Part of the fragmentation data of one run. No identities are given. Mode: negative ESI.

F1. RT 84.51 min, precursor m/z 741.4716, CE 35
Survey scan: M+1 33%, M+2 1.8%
tall (over 30%): 505.3210
medium (10 to 30%): 277.3001
short (up to 10%): 279.3163; 483.4606

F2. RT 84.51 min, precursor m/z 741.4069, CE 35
tall (over 30%): 505.3655
medium (10 to 30%): 277.3258
short (up to 10%): 279.2302; 483.4133

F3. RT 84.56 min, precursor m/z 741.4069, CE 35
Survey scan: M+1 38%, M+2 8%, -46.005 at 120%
tall (over 30%): 505.2603
medium (10 to 30%): 277.2395
short (up to 10%): 279.2660

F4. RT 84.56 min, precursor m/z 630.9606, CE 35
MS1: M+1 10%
tall (over 30%): 280.7053; 281.3210; 331.0693; 381.1962; 430.9929; 563.1954; 612.5546; 613.3271
medium (10 to 30%): 219.0515; 369.1553; 434.8534; 448.3701; 472.9318; 481.1793; 481.9589; 570.6213; 595.0266; 597.2045
short (up to 10%): 201.1220; 243.1488; 269.0901; 318.9335; 393.3369; 441.4052; 452.6794; 497.7161; 498.4087; 502.5528; 504.2926; 530.8328; 545.1165; 557.5969; 598.3865; 602.0563; 608.0759; 611.1127

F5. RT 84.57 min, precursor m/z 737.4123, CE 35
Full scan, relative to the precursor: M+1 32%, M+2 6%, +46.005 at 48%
tall (over 30%): 501.3348; 519.4311; 621.3967; 719.3980
medium (10 to 30%): 279.2715; 313.1183; 483.4460; 701.3245
short (up to 10%): 253.2304; 277.2787; 307.1632; 323.7288; 363.3604; 403.3925; 407.1259; 421.4733; 439.3562; 477.3150; 507.2960; 572.3892; 583.5383; 593.3755; 623.3577; 639.4258; 679.2867; 692.5898; 695.3350; 715.1741

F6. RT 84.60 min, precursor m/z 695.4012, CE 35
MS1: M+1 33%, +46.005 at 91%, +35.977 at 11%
tall (over 30%): 441.3732; 631.9826; 677.4747; 678.4203
medium (10 to 30%): 442.2832; 459.5025; 463.2816; 464.3177; 501.2611; 502.2275
short (up to 10%): 209.8411; 413.4476; 414.4131; 415.4554; 416.2911; 431.2232; 445.1550; 485.0331; 487.3767; 537.5081

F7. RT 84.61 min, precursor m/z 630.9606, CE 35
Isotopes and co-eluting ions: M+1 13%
tall (over 30%): 199.1347; 218.9135; 281.1129; 330.9067; 381.0543; 448.3361; 563.3383; 585.1749
medium (10 to 30%): 200.1316; 243.9994; 279.1669; 332.1880; 431.0116; 447.4486; 459.4515; 530.8900; 540.9380; 567.1422; 570.6031; 571.2688; 584.1381; 586.3792; 587.5331; 594.1860; 613.5512
short (up to 10%): 319.2861; 329.1232; 337.0233; 369.0720; 375.1650; 473.4069; 483.6788; 502.8064; 541.5621; 567.9591; 612.4804

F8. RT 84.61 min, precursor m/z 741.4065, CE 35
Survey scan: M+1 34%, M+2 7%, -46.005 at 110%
tall (over 30%): 505.2776
medium (10 to 30%): 277.2696; 506.2812
short (up to 10%): 278.2956

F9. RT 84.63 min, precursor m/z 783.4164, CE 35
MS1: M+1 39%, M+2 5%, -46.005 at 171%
tall (over 30%): 621.2647; 639.2043; 721.1370; 737.1019; 765.4219
medium (10 to 30%): 427.0479; 452.0717; 525.7122; 592.1782; 701.4285; 709.6087; 717.8174; 719.2934; 737.7052; 748.2573; 749.4739; 753.4947; 763.2855
short (up to 10%): 237.2564; 395.1988; 434.0691; 453.0251; 501.6545; 524.6872; 551.9971; 607.2208; 643.5074; 653.2133; 685.4579; 699.6190; 715.7360; 735.7141; 739.6566; 746.1423; 747.3926; 751.7990

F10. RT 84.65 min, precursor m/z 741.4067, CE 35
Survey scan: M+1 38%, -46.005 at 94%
tall (over 30%): 505.2776; 506.2933
medium (10 to 30%): 277.2508
short (up to 10%): 483.3970

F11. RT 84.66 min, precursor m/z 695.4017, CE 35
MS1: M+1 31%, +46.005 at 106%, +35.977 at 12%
tall (over 30%): 227.0720; 249.2485; 441.4335; 442.3724; 463.1257; 632.0140; 677.3771; 678.3223
medium (10 to 30%): 416.3350; 446.1014; 459.3436; 464.3425; 502.2256; 538.3011
short (up to 10%): 199.2207; 209.9320; 253.2368; 385.4765; 397.1606; 405.4270; 407.8699; 415.1255; 432.3802; 444.9109; 457.3186; 460.6849; 501.1600; 581.2059; 621.7479

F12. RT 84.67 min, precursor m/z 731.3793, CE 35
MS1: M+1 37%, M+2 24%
tall (over 30%): 209.1700; 249.2796; 279.2013; 695.0472; 711.1763
medium (10 to 30%): 280.3420; 281.2177; 325.2766; 347.2690; 355.3035; 381.1719; 445.0234; 453.4470; 485.3312; 533.5367; 543.3814; 598.3134; 603.5386; 643.4725; 662.0543; 671.1022; 695.7548; 712.4716; 713.5754
short (up to 10%): 417.7756; 431.0358; 468.2632; 537.4684; 581.0607; 605.3951; 631.2427; 647.3157; 655.4938; 691.2386; 703.9528; 716.2922

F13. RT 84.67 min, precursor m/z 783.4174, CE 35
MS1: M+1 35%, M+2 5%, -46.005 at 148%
tall (over 30%): 621.3480; 719.3849; 737.3630
medium (10 to 30%): 639.4187; 664.5812; 701.4830; 738.3068
short (up to 10%): 269.0254; 279.1519; 389.2281; 453.2444; 511.9914; 525.4229; 649.0451; 709.5599; 711.1114; 725.6125; 745.7634; 760.7212; 765.4457

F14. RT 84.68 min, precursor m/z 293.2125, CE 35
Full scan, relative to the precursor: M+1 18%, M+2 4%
tall (over 30%): 195.2330; 275.1583
medium (10 to 30%): 179.1749; 196.2082; 205.1772; 223.1214; 224.1826; 231.2240; 249.2610; 265.2404
short (up to 10%): 113.0631; 181.0738; 221.2458; 236.2290; 237.2127; 239.2965

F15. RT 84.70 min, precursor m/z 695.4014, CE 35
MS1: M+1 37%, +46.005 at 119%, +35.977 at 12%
tall (over 30%): 630.9203; 677.3352
medium (10 to 30%): 249.2436; 441.3005; 463.3586
short (up to 10%): 209.0201; 415.4516; 501.2751; 649.1414; 676.5500

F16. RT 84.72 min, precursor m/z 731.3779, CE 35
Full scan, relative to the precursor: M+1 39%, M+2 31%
tall (over 30%): 209.1754; 249.1830
medium (10 to 30%): 281.1731; 445.1723; 485.3079; 695.1934
short (up to 10%): 252.9652; 269.2303; 315.3397; 441.7412; 457.4144; 481.1362; 495.4670; 515.2233; 676.8661; 680.5549; 713.5917

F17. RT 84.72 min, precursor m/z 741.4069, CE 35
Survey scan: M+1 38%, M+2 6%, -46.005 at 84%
tall (over 30%): 507.3456
medium (10 to 30%): 505.2580; 506.3546

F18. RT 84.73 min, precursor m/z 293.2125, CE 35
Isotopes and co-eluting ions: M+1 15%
tall (over 30%): 195.1974; 205.1976; 275.2178
medium (10 to 30%): 179.1737; 196.1717; 223.1549; 224.1916; 236.1072; 249.1969
short (up to 10%): 181.1075; 231.2694; 239.2417; 265.3277

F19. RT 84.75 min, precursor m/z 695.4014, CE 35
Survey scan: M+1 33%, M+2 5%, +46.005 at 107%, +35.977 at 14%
tall (over 30%): 630.9940; 677.3635
medium (10 to 30%): 441.4655; 676.6912
short (up to 10%): 209.1352; 249.1846; 415.4509; 445.1313; 463.3350; 501.2323

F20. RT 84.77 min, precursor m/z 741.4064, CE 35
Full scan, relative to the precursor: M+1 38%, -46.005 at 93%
tall (over 30%): 507.3742
medium (10 to 30%): 505.3502; 506.2541
short (up to 10%): 278.8445

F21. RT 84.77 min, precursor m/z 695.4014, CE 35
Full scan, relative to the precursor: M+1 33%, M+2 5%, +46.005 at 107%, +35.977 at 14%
tall (over 30%): 253.2674; 279.1237; 425.1087; 442.1796; 459.3199; 464.2750; 503.3072; 517.5607; 531.1516; 678.6332; 679.3857
medium (10 to 30%): 245.0889; 250.3151; 267.1011; 268.0607; 327.2274; 411.0403; 414.8531; 416.2904; 443.3932; 460.3976; 463.5577; 512.2597; 523.1371; 557.7120; 583.2131; 584.3179; 593.2305; 612.7029; 629.4681; 631.0038; 632.9525; 651.2920; 653.1923; 661.3804; 693.5572

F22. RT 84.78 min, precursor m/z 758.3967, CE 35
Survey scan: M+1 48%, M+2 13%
tall (over 30%): 712.3714; 714.7027
medium (10 to 30%): 263.0847; 367.3857; 411.1745; 427.9291; 522.2849; 594.5577; 610.2819; 625.8864; 668.0193; 722.4955; 740.6580
short (up to 10%): 266.9388; 311.3424; 483.8011; 507.3522; 563.3087; 688.4471; 696.4741; 738.0500

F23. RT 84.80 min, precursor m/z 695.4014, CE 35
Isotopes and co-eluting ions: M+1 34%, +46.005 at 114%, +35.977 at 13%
tall (over 30%): 210.1227; 229.1106; 279.2178; 415.3122; 442.4313; 503.5029; 539.5452; 650.8074; 653.2300; 678.5235; 679.4805; 688.2470; 689.4767
medium (10 to 30%): 249.1854; 277.3209; 283.2041; 434.3416; 446.3112; 447.0933; 502.3693; 514.1595; 552.6447; 562.4573; 563.6223; 581.1645; 582.4893; 606.6046; 612.3719; 629.5630; 630.8926; 631.8914; 633.1581; 636.2357; 657.1927; 659.4249; 680.6367

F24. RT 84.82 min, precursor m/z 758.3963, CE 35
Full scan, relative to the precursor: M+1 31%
tall (over 30%): 712.3283; 712.9391; 714.7641; 740.1032
medium (10 to 30%): 426.3127; 588.2379; 626.1508; 682.0898; 693.2178; 720.1468; 730.4686; 736.4568
short (up to 10%): 427.5135; 436.1558; 445.4636; 521.1335; 673.9249; 698.5331; 740.8475

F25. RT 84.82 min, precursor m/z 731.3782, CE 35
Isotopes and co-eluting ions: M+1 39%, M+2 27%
tall (over 30%): 209.1042; 250.2999; 444.6625; 483.2818; 496.4141; 499.3114; 616.9724; 647.1481; 677.3323; 678.5334; 687.6948; 693.1039; 696.3788; 714.0286; 724.6886
medium (10 to 30%): 245.0986; 269.1694; 279.3411; 281.9179; 293.3488; 479.0851; 482.3663; 485.9507; 504.7312; 513.2166; 546.6165; 580.7730; 651.4042; 664.4570; 674.4760; 685.5663; 686.8422; 695.3632; 712.2606
short (up to 10%): 253.0493

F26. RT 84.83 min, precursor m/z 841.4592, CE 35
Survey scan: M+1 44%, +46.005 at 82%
tall (over 30%): 397.2585; 591.1599; 609.2711; 647.2337
medium (10 to 30%): 379.1774; 415.5063; 629.1874; 683.3337; 762.2825; 781.3401; 797.2327; 823.4838
short (up to 10%): 234.9193; 248.9761; 286.8687; 328.9310; 339.2932; 461.3909; 553.5723; 679.2999; 717.2767; 745.3995; 756.8194; 758.1301; 761.5041; 764.5012; 779.3778; 795.3902; 809.2451; 820.9045

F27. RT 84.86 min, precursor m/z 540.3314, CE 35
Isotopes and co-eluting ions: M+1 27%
tall (over 30%): 480.3715
short (up to 10%): 255.2216

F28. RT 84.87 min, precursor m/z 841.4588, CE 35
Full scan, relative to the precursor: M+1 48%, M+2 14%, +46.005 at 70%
tall (over 30%): 397.1630; 591.1879; 609.1971; 629.1736
medium (10 to 30%): 379.1279; 415.2600; 647.0709; 757.0387; 764.0187; 781.3745; 823.4577
short (up to 10%): 249.2413; 305.2406; 492.4095; 754.9360; 761.1540; 795.1972; 796.8115; 804.9634; 805.6356

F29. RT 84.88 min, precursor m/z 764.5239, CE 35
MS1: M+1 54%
tall (over 30%): 279.2849
medium (10 to 30%): 502.3146; 504.1467
short (up to 10%): 226.8883; 704.4547

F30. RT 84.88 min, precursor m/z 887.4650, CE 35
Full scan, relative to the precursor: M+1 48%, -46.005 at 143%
tall (over 30%): 323.0910; 470.9351; 505.0807; 659.1246; 685.8653; 769.7751; 783.2560; 819.1662; 821.2574; 827.2696; 829.5560; 843.6255
medium (10 to 30%): 299.1302; 397.4283; 441.1191; 556.5345; 674.2827; 706.2445; 753.3428; 841.1514; 851.3440; 853.7748; 868.5729

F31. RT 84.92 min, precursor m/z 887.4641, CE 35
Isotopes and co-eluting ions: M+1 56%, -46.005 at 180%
tall (over 30%): 335.2998; 415.2883; 565.4280; 683.3214; 744.9115; 769.7529; 823.1627; 840.6442; 843.0706; 845.2618; 853.4641; 867.1584; 868.1794; 869.6163
medium (10 to 30%): 409.1614; 416.4840; 529.6196; 717.9072; 800.3788; 802.9330; 849.8528

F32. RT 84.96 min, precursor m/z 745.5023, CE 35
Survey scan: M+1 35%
tall (over 30%): 255.2199; 279.2546; 280.3071; 415.2893
medium (10 to 30%): 416.3759; 489.0519; 509.3878; 682.1094
short (up to 10%): 282.2327; 391.2333; 466.4113; 483.3734; 490.3906; 507.1602; 508.4349; 510.4113; 661.2805; 678.2239; 683.9119; 700.3777; 728.3504

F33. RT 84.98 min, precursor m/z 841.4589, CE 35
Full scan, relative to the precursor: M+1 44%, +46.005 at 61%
tall (over 30%): 379.9169; 397.0457; 591.3340; 592.2990; 609.4138; 610.3178; 629.6952; 824.4407
medium (10 to 30%): 249.2341; 415.2606; 416.0385; 439.1605; 533.4446; 563.7388; 564.3716; 587.6360; 647.4532; 648.3293; 662.4774; 718.1991; 746.3555; 748.6045; 762.4567; 782.1570; 795.0849
short (up to 10%): 234.9457; 287.2401; 385.3093; 416.6641; 511.6174; 560.1003; 563.1368; 764.9034; 765.5560; 778.9492; 796.4843

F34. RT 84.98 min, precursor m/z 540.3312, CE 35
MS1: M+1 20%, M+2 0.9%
tall (over 30%): 480.3295; 481.3506
short (up to 10%): 495.3127; 497.7473; 523.4302

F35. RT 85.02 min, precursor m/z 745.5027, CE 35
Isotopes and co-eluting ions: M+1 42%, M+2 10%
tall (over 30%): 255.2271; 256.3085; 279.3508; 280.3177; 507.4084; 508.4805
medium (10 to 30%): 415.1528; 416.0794; 483.2247; 489.4682; 509.4651; 682.0782; 700.1863; 713.9282
short (up to 10%): 391.3114; 411.0782; 465.3091; 490.5998; 510.3441; 672.3109; 686.5505; 701.6812; 704.1046; 727.0217; 728.2362

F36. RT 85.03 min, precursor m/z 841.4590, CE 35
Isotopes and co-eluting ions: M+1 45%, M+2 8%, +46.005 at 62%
tall (over 30%): 397.1864; 591.4929; 592.3238; 610.1905; 648.1599; 782.4866; 824.3798
medium (10 to 30%): 250.3094; 302.1239; 378.9718; 380.2682; 398.1730; 415.1957; 629.6943; 630.3222; 647.0774; 679.4625; 770.7397; 797.8878; 798.5526
short (up to 10%): 253.1702; 279.2770; 296.2227; 303.9761; 423.7021; 609.2154; 623.2550; 706.3823; 741.3640; 746.8958; 764.1868; 765.4107; 769.7937; 796.1966; 814.5713; 819.6780

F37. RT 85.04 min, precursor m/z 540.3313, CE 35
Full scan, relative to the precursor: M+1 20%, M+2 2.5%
tall (over 30%): 480.2239; 481.2861
short (up to 10%): 495.2573; 523.3309

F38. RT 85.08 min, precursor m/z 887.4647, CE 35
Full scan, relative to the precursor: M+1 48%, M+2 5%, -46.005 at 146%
tall (over 30%): 842.5035; 852.5276
medium (10 to 30%): 253.0458; 514.2818; 558.2897; 562.0378; 586.9952; 650.0872; 780.8069; 816.4244; 828.4219; 858.3970; 868.0312; 870.2448
short (up to 10%): 560.0010; 605.1674; 652.3303; 676.4466; 695.4631; 741.8395; 751.2668; 821.9391

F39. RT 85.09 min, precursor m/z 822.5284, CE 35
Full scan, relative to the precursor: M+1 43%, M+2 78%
tall (over 30%): 762.4887
short (up to 10%): 778.5132

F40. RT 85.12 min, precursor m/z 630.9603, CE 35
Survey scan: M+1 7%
tall (over 30%): 199.2424; 219.0467; 281.1599; 319.0233; 331.0844; 368.9817; 380.9315; 448.3213; 563.2477; 585.5584; 613.4246
medium (10 to 30%): 194.0146; 214.9714; 332.2786; 376.9312; 397.3356; 401.4481; 415.3381; 430.8979; 433.2570; 447.3683; 481.0725; 512.5280; 521.9493; 536.5590; 542.6266; 544.3185; 546.1791; 564.9886; 587.2226; 589.2115; 596.4832; 597.5246; 602.2516; 603.4744; 612.4370

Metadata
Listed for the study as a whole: Petroselinum crispum, blank sample
Instrument: LTQ-FT (Thermo Fisher Scientific)
Sample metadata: tissue: shoot; treatment: greenhouse grown, 34S labeled; cultivar: Paramount; organism: Petroselinum crispum
Title: LC-MS analysis of parsley
Accession: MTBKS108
